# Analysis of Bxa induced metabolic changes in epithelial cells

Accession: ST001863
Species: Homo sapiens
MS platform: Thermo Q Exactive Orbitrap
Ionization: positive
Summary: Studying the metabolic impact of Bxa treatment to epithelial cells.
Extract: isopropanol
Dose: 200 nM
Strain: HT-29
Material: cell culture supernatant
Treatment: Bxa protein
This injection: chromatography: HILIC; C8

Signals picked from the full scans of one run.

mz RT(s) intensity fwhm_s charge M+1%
460.239 450 9.1e4 2 1 18
465.195 450 8.1e4 2 1 13
373.110 450 6.5e4 2 1 12
676.088 450 2.6e4 2 1 27
487.177 450 2.5e4 2 - -
744.075 450 1.8e4 2 1 33
569.975 450 1.7e5 7 1 12
637.962 450 1.1e5 7 1 15
705.950 450 7.8e4 2 1 17
773.937 450 5.2e4 2 - -
608.101 450 4.1e4 2 1 25
141.066 450 2.6e4 2 - -
540.113 450 2.4e4 2 - -
709.036 450 6.6e4 5 - -
777.023 450 3.9e4 6 1 29
231.041 450 3.7e4 5 - -
232.129 450 2.2e4 3 - -
504.266 451 1.8e4 3 - -
573.061 451 1.9e5 5 1 15
641.049 451 9.8e4 5 1 17
679.671 451 3.9e4 3 2 46
747.659 451 1.9e4 3 2 60
644.135 451 1.9e5 4 1 19
712.122 451 8.4e4 4 1 23
681.214 451 4.6e4 3 2 44
749.202 451 3.8e4 3 2 53
367.016 451 3.7e4 6 1 18
713.665 451 2.5e4 3 2 64
715.208 452 1.5e5 3 1 24
647.221 452 1.2e5 3 1 19
783.195 452 8.1e4 3 1 27
780.109 452 4.5e4 5 1 25
786.281 452 4.2e4 3 1 31
645.678 452 3.9e4 3 2 46
611.684 452 3.2e4 3 2 44
750.745 452 2.3e4 3 2 65
784.738 452 2.2e4 3 2 81
579.233 452 2.2e4 4 1 28
716.751 452 2.1e4 3 2 56
715.710 452 2.0e4 3 - -
440.172 452 8.5e4 4 1 14
124.100 452 1.9e4 4 - -
516.210 453 3.0e4 3 - -
678.128 453 2.0e4 4 2 41
309.162 453 7.8e4 3 1 14
445.137 453 4.6e4 4 1 13
513.124 453 3.7e4 4 - -
652.185 453 2.8e4 4 - -
584.197 453 2.8e4 4 1 17
723.258 453 2.4e4 3 1 33
238.088 453 4.3e4 3 - -
315.127 453 2.4e4 6 - -
606.344 453 1.9e4 3 1 38
377.149 454 4.6e4 4 1 15
581.111 454 2.1e4 3 - -
306.075 454 1.5e5 4 1 8
442.051 454 2.7e4 4 - -
144.065 454 1.9e4 2 - -
374.063 454 2.8e4 5 - -
510.038 454 2.3e4 3 - -
192.061 455 2.7e4 3 - -
165.113 455 2.7e4 7 - -
134.117 455 2.4e4 4 - -
86.096 456 1.9e5 17 1 5
162.076 456 5.4e4 10 1 8
148.097 456 3.6e4 4 - -
120.081 456 2.7e4 17 - -
171.084 456 2.0e5 4 - -
260.186 456 1.3e5 3 1 12
100.112 456 2.5e4 9 - -
365.106 456 2.7e4 6 - -
566.889 457 2.1e5 5 1 11
172.095 457 1.5e5 2 - -
614.341 457 4.1e4 3 1 35
552.403 457 2.5e4 3 - -
634.877 457 1.4e5 5 1 12
702.864 457 1.1e5 5 1 12
546.354 457 8.5e4 3 - -
525.375 457 4.6e4 3 1 24
322.887 457 4.3e4 5 - -
134.060 457 2.5e4 7 - -
171.084 457 2.1e5 4 - -
172.094 457 1.7e5 3 - -
74.096 457 1.1e5 8 - -
166.086 457 8.0e4 11 - -
770.851 457 7.6e4 5 1 13
232.918 457 6.6e4 5 - -
250.178 457 3.7e4 6 1 17
254.900 457 3.5e4 4 - -
353.117 457 3.4e4 12 1 23
526.850 457 2.1e4 4 - -
164.930 458 1.2e5 5 - -
316.321 458 1.1e5 8 - -
300.905 458 4.6e4 4 - -
171.186 458 3.1e4 9 - -
594.837 458 1.8e4 4 - -
436.880 458 3.4e4 4 - -
566.455 458 3.3e4 3 1 39
83.060 458 2.3e4 5 - -
504.868 458 2.2e4 4 - -
192.063 458 1.8e4 4 - -
102.128 458 7.6e4 9 - -
142.948 458 5.9e4 5 - -
289.293 458 5.4e4 8 1 11
294.155 458 2.6e4 11 - -
526.432 458 2.1e4 9 - -
399.251 459 2.4e4 8 - -
438.379 459 1.8e4 7 - -
553.944 459 3.5e4 2 - -
482.406 459 2.3e4 8 - -
228.196 459 2.1e4 12 - -
621.931 459 2.1e4 2 - -
349.981 459 8.3e4 2 - -
417.969 459 7.5e4 2 1 12
514.875 459 6.8e4 2 - -
144.982 459 6.4e4 7 - -
485.956 459 5.6e4 2 - -
582.863 459 4.3e4 2 - -
544.338 459 3.1e4 3 1 27
650.850 459 2.9e4 2 - -
133.105 459 2.9e4 17 - -
378.901 460 1.7e5 2 1 6
120.102 460 1.4e5 3 1 5
446.888 460 1.2e5 2 1 10
310.913 460 1.1e5 2 - -
313.999 460 5.8e4 2 - -
247.129 460 3.7e4 3 - -
550.387 460 3.6e4 3 1 31
202.078 460 3.1e4 42 - -
272.186 460 2.9e4 3 - -
569.918 460 2.4e4 2 - -
300.004 460 2.0e4 2 - -
248.891 460 2.0e4 2 - -
383.042 460 1.9e4 2 - -
167.154 460 1.9e4 10 - -
572.370 460 1.8e4 2 1 40
365.955 460 9.6e4 2 - -
84.044 460 8.9e4 3 - -
106.951 460 7.8e4 3 - -
522.356 460 7.1e4 3 1 29
433.943 460 6.4e4 2 - -
530.850 460 5.4e4 2 - -
501.930 460 4.1e4 2 - -
598.837 460 3.2e4 2 - -
361.060 460 2.8e4 2 - -
585.892 460 2.2e4 1 - -
538.387 460 2.1e4 3 1 34
394.875 460 1.5e5 2 1 7
174.938 460 1.4e5 3 - -
462.862 460 1.1e5 2 - -
449.917 460 6.6e4 2 - -
178.024 460 6.2e4 3 - -
180.904 460 5.1e4 2 - -
517.904 460 3.3e4 2 - -
329.973 460 2.9e4 3 - -
614.811 460 2.8e4 2 - -
377.034 460 2.5e4 2 - -
399.016 460 2.1e4 2 - -
588.343 460 1.8e4 3 1 34
264.865 460 1.8e4 3 - -
326.887 461 1.8e5 2 1 4
478.836 461 1.3e5 2 1 8
381.929 461 8.7e4 2 - -
465.891 461 7.7e4 2 - -
546.823 461 5.7e4 2 - -
533.878 461 3.7e4 2 - -
630.785 461 2.9e4 2 - -
393.008 461 2.4e4 2 - -
601.866 461 2.4e4 1 - -
414.990 461 1.9e4 2 - -
480.345 461 1.9e4 3 - -
397.903 461 1.0e5 2 1 8
481.865 461 7.5e4 2 - -
196.878 461 7.4e4 6 - -
562.797 461 7.0e4 2 - -
646.759 461 4.5e4 2 - -
549.852 461 4.0e4 2 - -
156.042 461 3.1e4 13 - -
617.840 461 2.3e4 2 - -
564.796 461 2.1e4 2 - -
714.746 461 2.1e4 2 - -
483.863 461 2.0e4 2 - -
348.827 461 1.9e4 3 - -
430.964 461 1.9e4 2 - -
494.810 461 1.8e5 3 1 7
413.877 461 7.6e4 2 - -
565.826 461 4.1e4 2 - -
580.770 461 3.0e4 3 - -
746.694 461 2.9e4 3 - -
633.814 461 2.4e4 2 - -
415.875 461 2.2e4 2 - -
649.788 461 2.1e4 2 - -
730.720 461 2.0e4 2 - -
345.890 462 1.3e5 2 1 8
578.772 462 8.2e4 3 - -
252.046 462 5.5e4 6 1 10
497.839 462 5.0e4 2 - -
662.733 462 4.7e4 3 - -
429.851 462 3.4e4 2 - -
581.800 462 2.5e4 2 - -
513.813 462 2.1e4 2 - -
664.731 462 2.1e4 3 - -
594.745 462 9.5e4 3 - -
678.707 462 5.1e4 3 - -
596.744 462 4.0e4 3 - -
201.089 462 2.9e4 7 - -
680.705 462 2.9e4 2 - -
696.679 462 2.5e4 2 - -
364.801 462 2.0e4 3 - -
280.839 462 2.0e4 4 - -
458.771 462 1.8e5 2 1 5
542.732 462 1.1e5 2 1 7
374.809 462 1.0e5 2 - -
212.852 462 9.3e4 4 - -
610.719 462 8.7e4 3 - -
193.998 462 8.5e4 4 - -
294.844 462 4.7e4 3 - -
612.718 462 3.8e4 3 - -
376.807 462 3.8e4 2 - -
694.681 462 3.7e4 3 - -
208.014 462 3.4e4 5 - -
626.693 462 3.0e4 2 - -
762.668 462 2.9e4 2 - -
278.870 462 2.6e4 3 - -
210.882 462 2.0e4 3 - -
628.692 462 1.8e4 2 - -
365.013 462 1.8e4 5 - -
615.785 463 4.9e4 3 - -
567.863 463 4.4e4 5 - -
174.896 463 4.0e4 6 - -
402.969 463 3.1e4 3 - -
669.796 463 2.4e4 3 - -
751.759 463 2.3e4 3 - -
606.296 463 2.2e4 4 1 45
214.850 463 2.1e4 4 - -
767.733 463 1.8e4 2 - -
685.770 463 1.8e4 3 - -
515.849 463 1.5e5 3 1 10
447.862 463 1.5e5 3 1 7
499.876 463 1.3e5 4 1 9
599.811 463 8.5e4 3 1 14
583.837 463 8.1e4 3 1 11
531.823 463 7.9e4 3 - -
667.798 463 4.3e4 3 - -
683.772 463 3.9e4 3 - -
533.822 463 3.2e4 3 - -
651.824 463 2.7e4 4 - -
617.783 463 2.4e4 3 - -
418.943 463 2.1e4 3 - -
608.312 464 3.0e4 4 1 33
570.356 464 2.0e4 5 - -
688.838 464 1.8e4 2 - -
415.914 464 1.7e5 4 1 7
646.289 464 8.5e4 3 1 32
520.915 464 6.2e4 3 1 10
588.902 464 6.1e4 3 - -
630.315 464 4.4e4 3 1 29
672.864 464 3.3e4 3 - -
604.876 464 3.1e4 3 - -
590.900 464 2.5e4 3 - -
151.951 464 2.2e4 3 - -
199.973 464 2.2e4 4 - -
504.941 464 1.5e5 3 1 11
436.953 464 1.5e5 3 1 9
483.902 464 6.7e4 6 - -
572.928 464 6.3e4 3 - -
656.890 464 4.6e4 3 - -
719.342 464 4.6e4 2 1 36
501.874 464 3.9e4 4 - -
740.851 464 2.1e4 3 - -
574.927 464 1.9e4 3 - -
546.354 465 7.9e4 4 1 32
577.994 465 5.5e4 3 - -
510.006 465 4.8e4 3 - -
645.981 465 3.4e4 3 - -
661.955 465 2.4e4 3 - -
488.967 465 1.2e5 3 1 14
494.032 465 9.7e4 3 1 13
562.020 465 5.9e4 3 1 16
640.916 465 2.8e4 4 - -
630.007 465 2.6e4 3 - -
703.368 465 2.6e4 4 1 35
540.980 465 2.0e4 3 - -
247.991 465 1.2e5 5 - -
478.058 465 8.2e4 3 1 14
399.940 465 6.7e4 5 - -
472.993 465 6.7e4 4 1 12
333.951 465 6.5e4 4 - -
556.954 465 4.1e4 4 - -
325.089 465 2.8e4 6 - -
584.312 465 2.4e4 4 1 37
551.889 465 2.1e4 6 - -
635.072 465 1.9e4 3 - -
713.968 465 1.8e4 3 - -
582.296 466 4.5e4 3 1 34
467.928 466 2.4e4 7 - -
315.979 466 1.7e5 5 1 7
389.031 466 1.0e5 4 1 12
644.273 466 4.6e4 4 1 33
546.046 466 4.0e4 3 - -
717.326 466 3.5e4 3 1 38
462.084 466 3.9e4 4 - -
457.019 466 2.1e4 4 - -
490.925 466 1.9e4 3 - -
338.976 467 7.6e4 3 - -
333.911 467 6.4e4 3 - -
406.964 467 5.7e4 3 - -
474.951 467 3.6e4 3 - -
265.923 467 3.6e4 3 - -
458.977 467 3.1e4 3 - -
480.016 467 2.9e4 3 - -
548.004 467 2.6e4 2 - -
372.970 467 2.4e4 4 - -
401.898 467 2.4e4 4 - -
394.952 467 2.0e4 4 - -
349.885 467 1.9e4 2 - -
542.939 467 1.8e4 3 - -
323.002 467 2.0e5 3 1 7
335.014 467 1.1e5 4 1 8
390.990 467 9.4e4 3 1 10
356.995 467 5.4e4 4 - -
305.070 467 5.0e4 5 - -
701.352 467 4.2e4 3 1 40
464.043 467 4.1e4 3 - -
532.030 467 2.7e4 3 - -
232.017 467 2.2e4 10 - -
466.001 467 1.9e4 2 - -
469.886 467 1.8e4 5 - -
544.338 467 1.7e5 3 1 30
317.937 467 1.3e5 4 1 6
548.312 467 1.0e5 3 1 33
510.356 467 7.5e4 3 1 26
249.949 467 6.3e4 4 - -
628.299 467 4.9e4 4 - -
212.842 467 2.6e4 4 - -
385.924 467 2.5e4 6 - -
392.948 467 2.3e4 3 - -
378.978 467 2.2e4 6 - -
685.378 467 1.9e4 3 - -
176.092 468 2.0e5 3 1 6
307.028 468 1.7e5 3 1 8
319.040 468 1.2e5 6 1 11
375.016 468 8.4e4 3 1 8
291.054 468 7.1e4 3 - -
450.027 468 3.3e4 2 - -
324.960 468 2.6e4 3 - -
518.014 468 1.8e4 3 - -
232.058 468 1.5e5 3 1 7
308.986 468 9.6e4 3 1 6
376.974 468 4.4e4 3 - -
233.975 468 4.3e4 5 - -
448.069 468 4.0e4 3 - -
434.053 468 3.4e4 3 - -
532.338 468 2.4e4 3 1 28
437.207 468 2.1e4 10 - -
443.003 468 2.1e4 4 - -
687.336 468 2.1e4 2 - -
320.076 468 2.1e4 4 - -
282.120 468 1.5e5 3 1 11
301.963 468 1.1e5 5 1 6
293.012 468 1.1e5 3 1 7
196.868 468 6.8e4 4 - -
361.000 468 4.8e4 3 - -
88.039 468 3.9e4 4 - -
359.042 468 3.2e4 4 - -
341.021 468 3.1e4 7 - -
307.919 468 3.1e4 3 - -
174.886 468 2.4e4 3 - -
444.961 468 1.9e4 4 - -
432.095 468 1.8e4 3 - -
180.894 469 7.2e4 4 - -
277.038 469 5.9e4 3 - -
142.939 469 3.1e4 5 - -
323.893 469 2.3e4 3 - -
158.912 469 2.1e4 4 - -
345.026 469 2.1e4 3 - -
164.128 469 3.3e4 5 - -
218.001 469 2.0e4 5 - -
369.950 469 1.8e4 6 - -
245.150 469 1.8e4 3 - -
558.296 469 5.1e4 4 1 27
520.340 469 3.8e4 4 1 27
164.920 469 3.1e4 6 - -
675.336 470 6.5e4 3 1 35
661.321 470 6.2e4 3 1 27
659.362 470 5.3e4 4 1 36
546.296 470 3.3e4 4 1 29
677.295 470 3.0e4 3 1 43
691.310 470 2.9e4 4 1 28
285.989 470 4.7e4 6 - -
645.347 470 4.3e4 3 1 29
188.068 470 2.8e4 13 - -
508.340 470 2.8e4 4 1 29
255.098 470 9.9e4 4 1 11
618.257 470 5.9e4 4 1 33
123.055 470 4.5e4 6 - -
510.392 470 2.7e4 3 1 26
171.084 471 1.6e5 9 1 6
104.107 471 2.5e4 4 - -
150.112 471 9.9e4 9 1 8
